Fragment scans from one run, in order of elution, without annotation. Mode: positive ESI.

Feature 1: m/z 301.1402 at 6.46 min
145.0922:8 173.0881:8 191.1077:34 198.0479:15 200.1483:8 203.1994:11 240.0980:48 241.1830:32 244.9952:66 255.2537:8 257.1237:15 259.2610:19 265.1947:18 272.3109:12 273.1668:12 282.2101:92 283.2636:100 284.1366:17

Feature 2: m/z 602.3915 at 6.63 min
104.1067:100 133.0855:19 167.1091:3 184.0731:17 240.0973:4 316.0213:4 325.9883:3 353.0078:4 367.0237:5 381.0417:4 419.1884:4 432.0571:3 457.9458:3 467.2094:3 483.2481:12 486.2791:5 543.1820:15 584.5806:3

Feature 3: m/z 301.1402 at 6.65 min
86.0943:10 104.0758:23 123.0986:8 159.1400:9 173.2225:13 201.1181:8 212.9627:14 241.1886:11 242.1700:7 245.1526:30 255.2488:51 257.1889:11 259.2257:14 269.2915:11 272.2910:7 273.1061:7 282.2348:59 283.2311:100

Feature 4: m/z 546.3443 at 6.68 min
104.1067:40 105.1101:10 184.0733:100 185.0768:27 186.0777:6 527.3326:22 528.3347:5 546.3454:13

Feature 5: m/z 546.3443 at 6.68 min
184.0635:23 185.0424:6 527.3459:100 528.3172:21 529.3499:15

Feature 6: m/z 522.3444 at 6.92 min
104.1068:9 105.1100:3 167.9797:27 184.0734:24 185.0769:7 186.0778:3 457.4027:2 461.2040:100 479.2161:4 503.3328:3 522.3445:9

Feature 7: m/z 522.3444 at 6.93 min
167.9684:3 184.0859:18 185.0644:6 186.1134:2 461.2089:100 461.8399:3 485.3942:2 502.3727:2 503.3429:44 504.3254:51

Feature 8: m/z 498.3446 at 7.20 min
184.0281:100 185.0523:41 186.0752:21 479.3490:83 480.3458:77

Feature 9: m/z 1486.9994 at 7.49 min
104.1068:40 184.0732:53 478.3289:13 496.3395:100

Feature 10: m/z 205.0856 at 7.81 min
98.9507:69 139.9182:62 158.9779:100 160.1531:67 188.9145:67

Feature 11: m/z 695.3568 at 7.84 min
184.0820:100 185.0914:9 325.3053:13 532.3127:6 591.9954:10 610.1415:15 635.4825:16 636.4595:9 637.4249:21 639.3591:74 651.2179:6 657.4008:7 658.4055:7 659.4254:19 663.6058:7 676.5142:6 677.5621:33 678.4521:19

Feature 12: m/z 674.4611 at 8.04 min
489.0684:3 527.3398:6 543.9461:3 545.2448:74 583.3095:15 601.2011:100 602.1071:4 614.2912:3 615.2734:4 639.4301:25 656.4203:11 657.3504:60

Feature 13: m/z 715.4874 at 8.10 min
532.3177:16 533.3366:35 595.5671:12 612.0536:41 630.3242:15 631.1343:13 633.1975:35 638.6234:12 639.3176:31 655.2829:100 656.6702:34 657.3929:59 658.2595:95 659.3197:32 679.3824:30 696.7966:21 697.6932:58 698.5653:29

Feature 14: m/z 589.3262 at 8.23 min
309.2384:8 317.2021:6 443.2294:6 469.4198:7 485.1787:9 486.1866:6 504.2043:57 505.1653:7 506.2610:6 527.5806:9 528.2667:12 529.2449:17 530.5049:28 531.2989:43 553.3462:25 570.4384:20 571.4473:100 572.4668:18

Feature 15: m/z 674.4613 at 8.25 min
184.0100:100 393.2456:14 531.3419:8 533.2749:8 545.3383:23 559.2319:10 571.2113:11 589.4492:22 601.4302:29 614.3710:17 615.4478:24 616.3635:19 639.5222:8 656.4577:35 657.4610:54 671.4594:9 672.5413:18 674.4558:95

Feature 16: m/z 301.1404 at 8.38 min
90.0546:2 272.2948:87 273.2980:8 282.2790:33 283.2823:4 301.1419:100

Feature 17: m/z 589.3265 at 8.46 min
184.1242:7 309.0531:14 364.3289:6 489.2593:6 503.2152:7 504.1854:10 507.2796:10 527.8915:13 529.1524:17 530.2878:22 531.2117:38 544.6897:6 552.9930:20 557.3454:6 570.3379:27 571.3701:100 572.3051:12 580.0742:7

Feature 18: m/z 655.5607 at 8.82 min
104.9920:10 301.1421:5 301.2109:100 373.1625:9 374.1921:6 375.1833:56 377.1986:9 393.1944:3 573.4167:12

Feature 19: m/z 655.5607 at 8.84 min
301.1635:44 373.2326:15 374.2259:9 375.1941:100 377.1541:18 393.1344:5 520.2486:3 521.4378:5 570.1696:5 573.4124:27 574.2032:4 595.3369:7 597.2994:13 599.2504:5 613.3962:4 619.3502:5 637.2815:18 638.3972:5

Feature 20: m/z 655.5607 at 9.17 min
119.0857:6 162.0053:8 216.0524:19 217.0545:4 218.0673:5 230.0681:21 231.0714:6 232.0842:14 244.0462:6 369.1768:4 372.2415:9 373.1642:24 373.2445:6 374.1925:10 375.1831:100 392.0895:4 543.1949:5 637.4113:9

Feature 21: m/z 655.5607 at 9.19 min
230.0234:4 232.1003:12 371.2757:5 372.2579:20 373.1934:40 375.1015:100 444.3343:18 462.3652:8 521.3450:6 542.5119:12 570.2419:5 595.2991:9 597.3893:15 599.3032:16 619.3035:9 620.3486:4 637.3919:19 638.4979:6

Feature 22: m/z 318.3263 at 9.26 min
106.1395:38 316.6957:100

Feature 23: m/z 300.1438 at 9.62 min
199.0014:9 207.2600:5 221.1730:2 226.1393:4 239.2799:6 240.1267:9 242.1623:3 254.2108:3 255.2444:4 258.2803:17 263.2836:7 264.3274:5 265.2843:3 271.2366:4 272.2932:73 281.2121:4 282.3515:100 283.3536:16

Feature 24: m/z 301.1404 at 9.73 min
245.0781:1 301.1415:100

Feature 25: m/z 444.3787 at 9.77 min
103.8660:11 128.9533:24 145.1051:14 156.1982:12 164.9200:16 173.0341:17 185.1535:100 192.9760:10 195.0253:11 220.1901:11 235.9383:12 265.2534:11 266.1263:12 273.1329:11 274.9079:12 300.1443:26 325.3293:54

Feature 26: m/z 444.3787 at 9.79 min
185.2358:88 262.2869:30 270.3139:49 324.2918:39 328.2346:23 358.9941:33 360.0409:29 384.3253:48 385.2945:56 386.3753:60 398.8810:24 400.8324:42 407.1522:27 408.1763:25 416.2705:52 425.7878:52 426.4662:100 427.2768:88

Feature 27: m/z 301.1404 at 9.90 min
245.0776:1 301.1415:100

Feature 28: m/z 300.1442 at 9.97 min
173.2261:9 211.2050:7 212.0688:16 214.9467:12 240.1236:26 240.9914:7 242.2472:11 244.1519:8 255.7148:20 256.7404:17 259.1269:7 263.0939:8 268.1366:18 271.2248:13 272.3434:98 282.1921:100 283.1962:11 290.1310:7

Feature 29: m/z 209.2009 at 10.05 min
139.1717:14 149.0110:100 167.0867:52 191.0272:87

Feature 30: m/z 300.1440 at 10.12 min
95.1320:10 101.0501:6 116.1539:5 132.1508:8 144.9442:5 168.0524:5 189.2272:13 199.1391:14 201.2086:7 224.9819:5 226.0142:7 240.1089:24 240.9544:16 242.0045:11 268.3176:32 271.2578:11 282.3260:100 283.2669:32

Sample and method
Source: Homo sapiens
Method: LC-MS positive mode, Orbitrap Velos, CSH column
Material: plasma
Extract: modified Folch chloroform/methanol
Project: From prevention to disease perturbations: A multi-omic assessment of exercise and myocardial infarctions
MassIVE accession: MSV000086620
